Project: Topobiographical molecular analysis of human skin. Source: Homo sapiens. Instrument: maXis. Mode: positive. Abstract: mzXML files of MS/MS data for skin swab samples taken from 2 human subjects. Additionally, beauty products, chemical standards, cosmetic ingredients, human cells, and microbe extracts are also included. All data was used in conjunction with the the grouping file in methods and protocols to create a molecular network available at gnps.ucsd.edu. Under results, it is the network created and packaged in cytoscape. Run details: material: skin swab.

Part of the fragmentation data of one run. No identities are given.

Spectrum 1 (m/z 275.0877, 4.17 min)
m/z (Th)	Abundance
275.087	100
217.079	13
121.098	10
240.068	8
265.143	8
223.124	7
124.085	7
211.989	7
155.078	6
177.088	6

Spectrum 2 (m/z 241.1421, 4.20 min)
m/z (Th)	Abundance
163.074	100
105.033	41
164.076	28
165.081	10
222.118	8
187.105	7
221.118	7
149.016	7
173.126	6
214.225	6

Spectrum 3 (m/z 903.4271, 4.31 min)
m/z (Th)	Abundance
471.189	100
245.069	35
301.095	31
903.430	28
227.058	25
302.104	20
263.076	15
283.085	14
473.195	13
227.127	12

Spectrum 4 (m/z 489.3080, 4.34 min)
m/z (Th)	Abundance
363.206	100
471.254	38
364.206	28
201.081	22
345.193	22
237.101	21
219.087	17
327.187	16
472.257	16
183.066	15

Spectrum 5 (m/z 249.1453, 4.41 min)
m/z (Th)	Abundance
249.144	100
247.129	48
153.070	10
125.062	9
216.118	8
116.059	8
194.101	8
224.933	8
189.098	7
207.072	7

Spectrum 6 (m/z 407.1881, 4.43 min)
m/z (Th)	Abundance
407.187	100
371.244	11
293.163	9
229.137	9
139.047	7
251.042	7
218.201	6
187.083	6
389.230	6
123.069	5

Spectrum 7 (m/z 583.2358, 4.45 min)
m/z (Th)	Abundance
583.235	100
143.083	11
267.152	11
157.105	10
581.360	10
563.311	9
581.234	9
365.134	8
567.312	7
328.088	7

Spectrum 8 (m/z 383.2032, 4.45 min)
m/z (Th)	Abundance
383.203	100
173.097	17
363.220	16
381.225	16
207.135	14
381.182	12
245.184	11
288.106	10
149.060	10
110.998	9

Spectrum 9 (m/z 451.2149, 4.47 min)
m/z (Th)	Abundance
451.213	100
449.177	11
449.244	10
163.134	3
281.166	3
293.174	3
289.179	3
324.176	3
351.215	3
448.228	3

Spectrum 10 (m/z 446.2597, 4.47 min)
m/z (Th)	Abundance
321.172	100
233.120	33
103.019	25
145.067	24
241.140	23
429.244	21
259.154	20
245.140	17
147.045	16
189.094	14

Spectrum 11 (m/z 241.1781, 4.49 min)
m/z (Th)	Abundance
163.075	100
105.032	54
164.079	34
123.045	13
105.072	12
95.046	12
177.156	11
207.134	9
91.055	9
135.080	8

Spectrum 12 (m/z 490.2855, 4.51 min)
m/z (Th)	Abundance
365.197	100
147.046	33
227.126	28
366.199	27
189.092	21
469.238	19
191.073	14
235.098	14
470.247	14
245.138	10

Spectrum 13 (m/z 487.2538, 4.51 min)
m/z (Th)	Abundance
365.197	100
469.241	76
227.126	69
147.047	32
145.068	16
299.149	14
300.145	14
245.138	13
243.123	13
103.021	13

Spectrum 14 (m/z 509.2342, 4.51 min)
m/z (Th)	Abundance
509.232	100
507.296	24
507.258	15
231.172	14
273.165	12
205.114	11
141.088	10
224.165	10
390.214	10
343.259	9

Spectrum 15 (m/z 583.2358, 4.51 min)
m/z (Th)	Abundance
583.239	100
581.367	20
191.107	16
580.352	14
581.265	13
261.109	12
529.343	12
581.301	11
346.193	10
185.044	9

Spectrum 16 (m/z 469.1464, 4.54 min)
m/z (Th)	Abundance
469.146	100
261.106	5
467.245	4
466.241	3
437.239	2
131.085	2
233.075	2
419.269	2
433.298	2
435.274	2

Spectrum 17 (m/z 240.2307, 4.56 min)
m/z (Th)	Abundance
240.230	100
105.032	35
163.074	35
164.078	8
204.053	4
157.070	4
160.064	4
223.158	4
206.055	3
133.100	3

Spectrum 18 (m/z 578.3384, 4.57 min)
m/z (Th)	Abundance
453.250	100
578.337	66
454.252	39
147.046	31
337.101	30
235.097	23
191.071	19
411.202	17
103.021	17
261.109	15

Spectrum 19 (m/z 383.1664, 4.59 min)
m/z (Th)	Abundance
383.167	100
381.189	26
323.146	19
381.225	15
222.087	13
178.093	11
221.115	11
351.216	11
284.141	10
141.112	9

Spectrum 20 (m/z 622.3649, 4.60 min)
m/z (Th)	Abundance
497.276	100
622.363	86
147.045	44
498.277	34
191.073	23
103.021	21
235.097	17
279.127	14
499.282	14
192.073	13

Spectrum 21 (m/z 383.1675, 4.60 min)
m/z (Th)	Abundance
383.163	100
381.186	24
381.230	22
201.127	19
121.101	18
365.229	13
347.222	13
211.127	11
277.098	10
96.051	10

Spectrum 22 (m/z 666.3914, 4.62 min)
m/z (Th)	Abundance
666.387	100
541.299	37
147.046	27
103.020	21
235.099	19
191.072	18
663.413	13
542.306	12
543.311	11
211.062	10

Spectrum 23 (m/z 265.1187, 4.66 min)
m/z (Th)	Abundance
265.119	100
229.085	21
183.104	12
257.069	11
249.153	10
203.016	10
263.155	8
171.066	8
249.100	8
263.118	8

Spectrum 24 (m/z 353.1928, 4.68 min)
m/z (Th)	Abundance
353.192	100
351.210	16
175.109	14
227.111	13
337.204	12
266.975	10
336.190	10
144.041	10
168.105	10
200.085	10

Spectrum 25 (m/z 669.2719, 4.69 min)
m/z (Th)	Abundance
669.270	100
227.141	12
167.085	10
169.102	10
119.085	9
429.186	8
667.343	8
211.062	8
141.066	8
225.106	7

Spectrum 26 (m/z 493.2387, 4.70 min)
m/z (Th)	Abundance
493.239	100
401.214	4
491.256	4
101.058	4
273.168	4
457.296	3
229.144	3
402.226	3
475.281	3
429.135	3

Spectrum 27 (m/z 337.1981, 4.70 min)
m/z (Th)	Abundance
337.197	100
335.218	94
321.135	49
105.032	41
199.097	33
177.090	33
335.252	27
317.182	24
317.284	23
319.186	21

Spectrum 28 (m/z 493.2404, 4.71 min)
m/z (Th)	Abundance
493.240	100
491.243	13
491.290	12
337.101	11
273.162	11
228.129	10
249.185	10
473.258	10
211.175	8
490.247	8

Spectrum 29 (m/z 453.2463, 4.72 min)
m/z (Th)	Abundance
453.244	100
451.270	34
227.126	22
261.115	20
209.119	15
428.128	12
280.161	11
342.191	10
217.116	9
272.112	9

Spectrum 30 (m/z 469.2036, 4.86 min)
m/z (Th)	Abundance
469.201	100
409.176	18
105.066	14
261.109	13
410.195	13
119.084	7
349.158	7
435.271	7
177.095	6
91.052	6

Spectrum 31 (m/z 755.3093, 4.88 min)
m/z (Th)	Abundance
755.312	100
365.128	9
124.083	8
753.399	8
253.159	8
133.097	7
753.292	7
179.082	7
211.074	7
175.111	7

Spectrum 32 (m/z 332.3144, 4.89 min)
m/z (Th)	Abundance
149.058	100
105.032	30
332.318	28
280.234	13
150.063	13
330.292	9
279.191	8
291.172	8
153.089	8
241.156	8

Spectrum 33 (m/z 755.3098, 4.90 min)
m/z (Th)	Abundance
755.308	100
455.200	13
155.085	12
245.068	10
365.131	10
441.184	9
131.084	9
366.140	9
195.113	8
518.325	8

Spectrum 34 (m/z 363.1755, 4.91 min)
m/z (Th)	Abundance
163.073	100
164.077	91
363.176	61
105.034	32
243.094	30
261.186	18
323.130	18
93.070	18
300.183	16
91.054	16

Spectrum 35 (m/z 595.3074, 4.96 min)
m/z (Th)	Abundance
595.308	100
593.332	27
279.155	16
592.359	13
109.098	10
407.240	9
109.065	9
283.140	9
205.103	8
574.354	8

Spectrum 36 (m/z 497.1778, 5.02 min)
m/z (Th)	Abundance
497.175	100
261.108	25
337.102	15
495.310	14
295.230	11
163.115	9
482.285	9
495.293	9
481.286	8
107.083	8

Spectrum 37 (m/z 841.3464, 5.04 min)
m/z (Th)	Abundance
841.349	100
279.174	22
221.129	15
195.116	14
481.219	14
635.370	13
211.140	13
541.235	13
119.082	12
105.068	12

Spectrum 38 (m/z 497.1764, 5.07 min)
m/z (Th)	Abundance
497.177	100
261.107	11
291.186	4
495.238	3
495.281	3
253.142	3
163.107	3
445.324	3
177.097	3
295.221	3

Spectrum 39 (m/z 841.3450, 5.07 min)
m/z (Th)	Abundance
841.343	100
481.213	16
221.127	12
279.168	12
469.262	11
107.082	10
131.083	10
261.158	9
541.244	9
337.197	9

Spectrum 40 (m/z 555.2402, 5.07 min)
m/z (Th)	Abundance
555.241	100
117.070	12
553.286	11
275.188	10
460.262	9
495.225	9
145.102	9
351.249	8
105.072	8
123.079	8

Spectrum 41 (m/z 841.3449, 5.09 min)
m/z (Th)	Abundance
841.344	100
339.189	10
117.068	9
129.071	9
131.082	9
541.237	9
159.080	8
221.128	8
133.065	8
175.073	8

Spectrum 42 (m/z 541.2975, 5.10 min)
m/z (Th)	Abundance
541.295	100
539.316	33
489.360	16
507.496	15
261.109	14
498.491	14
506.355	14
275.204	13
539.263	13
383.212	13

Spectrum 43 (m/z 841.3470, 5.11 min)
m/z (Th)	Abundance
841.345	100
155.084	19
95.048	14
339.189	14
117.064	14
662.280	14
193.099	13
197.133	13
423.203	12
221.134	12

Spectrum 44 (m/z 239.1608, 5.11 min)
m/z (Th)	Abundance
163.074	100
239.161	76
105.033	63
164.078	31
154.062	10
123.042	8
142.094	8
230.085	8
104.062	7
179.184	7

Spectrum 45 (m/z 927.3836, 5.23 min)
m/z (Th)	Abundance
927.384	100
923.010	24
417.185	12
365.208	12
131.086	10
567.253	10
924.020	9
129.071	8
305.189	8
574.219	7

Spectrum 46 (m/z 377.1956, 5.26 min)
m/z (Th)	Abundance
377.193	100
177.089	41
105.032	23
178.094	8
123.042	7
111.042	7
213.110	7
357.231	7
191.178	6
106.036	6

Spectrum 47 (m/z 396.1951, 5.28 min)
m/z (Th)	Abundance
177.089	100
105.033	19
178.093	19
273.167	13
201.110	11
129.053	6
123.042	5
111.042	5
377.194	4
106.037	3

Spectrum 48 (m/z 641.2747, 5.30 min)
m/z (Th)	Abundance
641.279	100
638.307	23
199.146	21
161.095	13
259.175	12
437.266	12
639.350	12
450.246	11
638.338	11
143.091	11

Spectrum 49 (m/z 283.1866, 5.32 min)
m/z (Th)	Abundance
283.188	100
264.266	11
252.265	10
281.207	10
118.085	9
141.022	9
213.211	9
252.184	8
91.055	8
176.063	7

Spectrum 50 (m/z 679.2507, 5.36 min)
m/z (Th)	Abundance
365.133	100
337.102	59
366.139	26
338.105	23
365.183	9
227.053	8
316.121	7
339.109	7
149.059	7
225.017	7

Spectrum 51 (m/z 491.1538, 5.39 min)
m/z (Th)	Abundance
334.096	100
149.058	27
475.105	16
105.032	15
335.097	12
371.079	7
267.052	6
476.107	5
389.090	4
160.990	3

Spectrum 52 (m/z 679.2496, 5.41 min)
m/z (Th)	Abundance
365.133	100
337.104	58
366.137	25
338.107	12
365.223	5
367.146	5
677.382	4
677.280	4
459.089	3
408.047	3

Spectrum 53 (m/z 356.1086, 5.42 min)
m/z (Th)	Abundance
149.058	100
105.034	16
356.108	11
337.246	7
337.212	5
354.082	5
266.251	5
348.179	5
205.031	5
105.066	5

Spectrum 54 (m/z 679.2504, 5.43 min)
m/z (Th)	Abundance
365.134	100
337.104	65
366.139	32
338.108	16
677.414	8
339.109	7
677.382	4
223.127	4
209.148	4
339.160	4

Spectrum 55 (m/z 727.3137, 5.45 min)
m/z (Th)	Abundance
727.312	100
337.104	15
411.232	11
143.085	8
183.109	8
724.444	8
155.084	7
119.086	7
197.130	7
129.065	6

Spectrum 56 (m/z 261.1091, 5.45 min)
m/z (Th)	Abundance
261.108	100
259.279	25
153.092	12
225.183	11
197.190	11
227.156	10
125.096	10
143.103	10
258.276	9
135.119	8

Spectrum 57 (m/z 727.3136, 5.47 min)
m/z (Th)	Abundance
727.314	100
149.057	16
724.434	16
337.101	16
338.109	15
225.160	15
519.327	13
367.202	11
145.100	11
323.266	10

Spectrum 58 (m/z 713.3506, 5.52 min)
m/z (Th)	Abundance
495.255	100
441.211	87
241.104	84
674.377	80
273.171	77
602.328	63
111.043	59
603.324	50
166.080	48
675.380	44

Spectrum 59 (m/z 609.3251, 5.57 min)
m/z (Th)	Abundance
609.319	100
291.197	15
267.156	13
405.228	13
607.425	13
571.420	12
571.322	12
97.100	11
227.125	11
398.231	10

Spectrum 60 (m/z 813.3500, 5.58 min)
m/z (Th)	Abundance
813.352	100
453.223	13
251.180	11
311.198	11
181.101	10
129.067	9
349.148	8
811.418	8
169.098	8
195.111	8

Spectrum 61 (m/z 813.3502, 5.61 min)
m/z (Th)	Abundance
813.350	100
432.238	10
311.205	10
393.202	9
251.180	9
143.084	9
513.256	8
105.070	8
145.100	8
155.085	8

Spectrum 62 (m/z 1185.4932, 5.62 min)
m/z (Th)	Abundance
1185.497	100
1005.429	16
1065.452	15
945.402	12
1182.546	12
885.382	11
1066.442	11
705.311	10
1006.425	10
233.130	9

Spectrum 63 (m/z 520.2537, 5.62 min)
m/z (Th)	Abundance
163.074	100
117.090	31
105.032	28
221.114	19
323.141	13
164.078	12
239.123	11
369.129	11
468.337	11
517.299	11

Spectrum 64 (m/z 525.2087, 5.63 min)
m/z (Th)	Abundance
525.208	100
163.076	5
167.108	4
245.144	4
149.096	4
505.346	4
105.033	4
109.102	4
335.225	4
487.343	4

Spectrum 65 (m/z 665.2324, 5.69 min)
m/z (Th)	Abundance
351.118	100
337.106	51
352.120	12
663.376	12
663.342	10
335.218	9
365.138	9
161.090	8
338.106	7
655.350	6

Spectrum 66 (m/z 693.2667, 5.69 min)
m/z (Th)	Abundance
365.134	100
351.118	98
366.140	40
691.352	16
367.139	13
381.113	13
352.126	12
99.046	11
95.089	10
194.111	10

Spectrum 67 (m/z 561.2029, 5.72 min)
m/z (Th)	Abundance
561.206	100
559.370	14
105.033	12
261.108	11
345.226	10
401.219	10
559.303	10
203.020	9
107.048	8
185.098	8

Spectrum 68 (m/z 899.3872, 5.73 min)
m/z (Th)	Abundance
899.389	100
141.069	16
277.192	12
337.213	12
599.273	11
193.098	10
539.260	10
121.099	9
181.098	9
196.119	9

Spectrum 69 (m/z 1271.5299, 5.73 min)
m/z (Th)	Abundance
1271.528	100
1151.484	23
1211.510	20
1031.447	17
1152.486	15
1212.511	15
1032.461	14
1091.470	14
971.437	12
1213.505	12

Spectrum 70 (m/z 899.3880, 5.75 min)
m/z (Th)	Abundance
899.386	100
539.266	20
599.276	12
277.199	11
181.099	10
142.077	10
141.070	9
171.117	9
719.333	8
896.426	8

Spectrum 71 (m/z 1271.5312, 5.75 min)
m/z (Th)	Abundance
1271.526	100
1151.496	26
1212.509	18
1091.467	16
1211.521	14
1031.452	13
1092.477	12
1267.560	11
971.419	11
1032.440	11

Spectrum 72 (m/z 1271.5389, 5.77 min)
m/z (Th)	Abundance
1271.527	100
1091.469	25
1211.516	23
1031.454	18
911.412	18
1152.503	18
971.420	16
1151.502	16
119.081	14
973.430	14

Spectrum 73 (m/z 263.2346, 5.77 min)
m/z (Th)	Abundance
261.107	100
151.154	9
247.117	9
165.094	8
243.093	7
99.041	7
210.124	7
241.119	7
151.076	7
239.003	6

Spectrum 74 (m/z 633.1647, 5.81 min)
m/z (Th)	Abundance
307.093	100
349.057	68
308.095	23
350.061	15
163.074	10
367.068	7
307.145	5
224.129	4
227.123	4
307.228	4

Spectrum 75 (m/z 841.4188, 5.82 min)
m/z (Th)	Abundance
841.418	100
201.112	8
838.470	7
569.255	6
623.305	6
423.195	6
401.216	5
731.394	5
570.261	5
641.314	4

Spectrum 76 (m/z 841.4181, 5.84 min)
m/z (Th)	Abundance
841.416	100
201.108	21
202.121	17
643.333	16
839.372	15
498.288	14
700.373	13
838.474	13
547.356	13
441.203	13

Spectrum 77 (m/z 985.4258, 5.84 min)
m/z (Th)	Abundance
985.425	100
505.261	10
303.210	9
105.067	9
261.158	9
145.098	8
363.235	8
905.433	8
207.113	7
181.093	7

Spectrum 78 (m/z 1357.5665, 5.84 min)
m/z (Th)	Abundance
1357.560	100
1298.544	25
1297.547	22
1237.526	14
997.442	13
1238.526	13
1177.499	12
1352.614	11
1353.618	10
1354.616	10

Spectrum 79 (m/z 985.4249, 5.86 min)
m/z (Th)	Abundance
985.425	100
207.117	8
117.070	8
565.268	6
363.233	5
128.061	5
167.084	5
139.074	5
211.148	5
195.114	5

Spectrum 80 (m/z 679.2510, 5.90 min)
m/z (Th)	Abundance
337.104	100
365.135	44
338.107	26
366.140	18
335.184	8
339.109	7
337.195	5
677.287	5
335.216	4
105.035	4

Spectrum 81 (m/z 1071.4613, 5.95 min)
m/z (Th)	Abundance
1071.459	100
771.359	15
195.116	10
105.067	10
1068.514	9
117.070	9
1011.440	8
143.086	8
772.355	8
891.393	8

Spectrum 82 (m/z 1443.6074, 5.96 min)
m/z (Th)	Abundance
1443.604	100
1383.577	34
1323.565	23
1439.658	20
1385.583	18
197.136	17
1384.571	13
461.288	12
239.135	12
1441.662	12

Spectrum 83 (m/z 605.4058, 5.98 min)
m/z (Th)	Abundance
365.132	100
337.101	39
605.400	31
603.383	24
261.106	19
603.278	18
207.135	17
366.141	16
315.235	14
367.144	14

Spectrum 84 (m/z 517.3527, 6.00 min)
m/z (Th)	Abundance
517.352	100
508.841	30
515.365	23
509.336	22
511.316	20
452.775	19
277.214	18
515.293	17
511.815	16
499.370	15

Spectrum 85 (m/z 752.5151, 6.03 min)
m/z (Th)	Abundance
752.513	100
735.488	15
365.135	15
233.188	13
366.136	11
283.097	10
584.671	9
315.189	8
455.202	7
749.421	7

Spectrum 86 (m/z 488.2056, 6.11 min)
m/z (Th)	Abundance
317.132	100
275.078	16
457.174	16
318.134	11
257.067	10
177.090	9
105.032	9
385.117	8
458.174	5
226.083	4

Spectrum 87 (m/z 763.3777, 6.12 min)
m/z (Th)	Abundance
421.231	100
422.234	22
365.134	11
321.141	8
465.224	6
146.979	5
221.053	5
423.235	4
465.724	3
366.135	2

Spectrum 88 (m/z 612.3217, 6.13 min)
m/z (Th)	Abundance
177.090	100
377.194	47
273.165	42
401.214	37
577.295	26
595.317	26
105.032	24
473.273	20
178.093	19
402.221	13

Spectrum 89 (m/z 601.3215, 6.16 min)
m/z (Th)	Abundance
601.322	100
365.134	59
201.111	43
261.113	13
111.043	10
129.054	10
366.135	10
101.059	8
202.110	7
149.096	5

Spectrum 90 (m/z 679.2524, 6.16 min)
m/z (Th)	Abundance
365.135	100
337.102	32
366.137	20
338.107	10
337.202	4
367.142	3
163.075	2
367.241	2

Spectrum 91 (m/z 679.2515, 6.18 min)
m/z (Th)	Abundance
365.134	100
337.103	42
366.138	21
338.105	12
367.242	7
339.109	4
367.140	4
509.731	4
337.202	3
335.182	3

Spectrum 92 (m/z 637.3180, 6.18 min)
m/z (Th)	Abundance
637.316	100
365.137	26
337.102	15
337.201	12
184.076	8
471.284	8
445.288	8
159.085	7
489.274	7
203.106	7

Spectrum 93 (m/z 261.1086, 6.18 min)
m/z (Th)	Abundance
261.108	100
203.176	18
147.117	15
97.063	9
245.226	8
148.119	8
117.072	7
121.098	7
133.047	7
151.110	7

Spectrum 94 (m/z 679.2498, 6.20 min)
m/z (Th)	Abundance
365.133	100
337.102	38
366.137	31
338.106	12
367.144	6
661.416	5
677.395	4
677.426	4
471.339	3
339.103	3

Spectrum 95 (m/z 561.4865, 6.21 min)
m/z (Th)	Abundance
561.486	100
417.259	9
163.117	9
109.100	9
559.326	8
543.484	8
261.112	7
365.138	7
210.107	7
219.218	6

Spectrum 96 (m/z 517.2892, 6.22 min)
m/z (Th)	Abundance
517.290	100
227.123	16
479.307	11
273.168	9
481.345	8
311.261	7
340.175	7
499.362	7
438.343	7
484.344	7

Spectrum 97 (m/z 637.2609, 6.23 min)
m/z (Th)	Abundance
637.259	100
337.102	40
634.277	25
338.107	19
365.134	15
558.280	12
451.333	12
433.306	11
177.090	10
337.233	10

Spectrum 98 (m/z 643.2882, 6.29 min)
m/z (Th)	Abundance
365.135	100
366.137	26
367.243	13
367.138	6
368.250	3
227.200	2
625.434	2

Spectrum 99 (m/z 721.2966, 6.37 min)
m/z (Th)	Abundance
177.089	100
377.195	90
577.300	66
201.110	62
401.214	60
379.150	56
365.135	48
105.033	32
111.043	26
578.301	19

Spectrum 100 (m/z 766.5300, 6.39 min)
m/z (Th)	Abundance
766.532	100
749.500	17
750.500	14
121.101	8
353.219	8
119.084	8
379.160	7
247.205	7
391.196	7
451.273	7
